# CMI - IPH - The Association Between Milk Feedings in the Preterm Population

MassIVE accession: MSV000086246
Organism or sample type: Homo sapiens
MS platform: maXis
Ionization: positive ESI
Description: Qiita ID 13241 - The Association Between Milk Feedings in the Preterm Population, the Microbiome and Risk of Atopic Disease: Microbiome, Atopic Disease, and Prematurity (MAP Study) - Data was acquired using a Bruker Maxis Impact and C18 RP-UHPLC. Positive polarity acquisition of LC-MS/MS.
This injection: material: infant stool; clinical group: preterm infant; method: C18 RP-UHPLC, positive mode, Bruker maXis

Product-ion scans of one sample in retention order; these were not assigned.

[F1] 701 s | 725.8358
|mz|abundance|
|---:|---:|
|123.0426|4|
|197.0787|3|
|389.2545|4|
|409.2725|3|
|438.2914|3|
|447.2957|3|
|467.3122|3|
|496.3304|3|
|505.3416|3|
|725.8360|100|

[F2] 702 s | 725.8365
|mz|abundance|
|---:|---:|
|123.0429|3|
|195.1002|2|
|389.2524|2|
|438.2913|3|
|447.2978|3|
|467.3155|3|
|496.3344|3|
|525.3562|2|
|679.4653|3|
|725.8359|100|

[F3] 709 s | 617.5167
|mz|abundance|
|---:|---:|
|123.0425|9|
|137.0576|7|
|181.0857|9|
|195.0994|7|
|197.0804|7|
|209.0811|6|
|237.1123|7|
|255.1214|7|
|329.1596|5|
|617.5150|100|

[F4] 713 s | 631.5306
|mz|abundance|
|---:|---:|
|123.0424|16|
|137.0579|8|
|195.0996|9|
|197.0783|8|
|255.1226|10|
|329.1599|8|
|628.4555|11|
|628.5681|7|
|628.9586|9|
|631.5305|100|

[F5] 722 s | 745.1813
|mz|abundance|
|---:|---:|
|123.0412|5|
|137.0578|5|
|181.0828|4|
|195.1012|3|
|197.0807|4|
|209.0803|3|
|223.0931|3|
|409.2673|3|
|438.2888|5|
|745.1799|100|

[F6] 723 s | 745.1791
|mz|abundance|
|---:|---:|
|123.0425|6|
|137.0584|3|
|181.0843|5|
|195.1000|3|
|197.0791|3|
|237.1093|3|
|255.1197|4|
|317.2092|3|
|447.2943|3|
|745.1794|100|

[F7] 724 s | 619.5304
|mz|abundance|
|---:|---:|
|123.0422|8|
|181.0840|11|
|393.9733|6|
|455.9906|6|
|475.9983|6|
|477.9904|10|
|540.0073|31|
|558.0194|10|
|617.5142|6|
|619.5284|100|
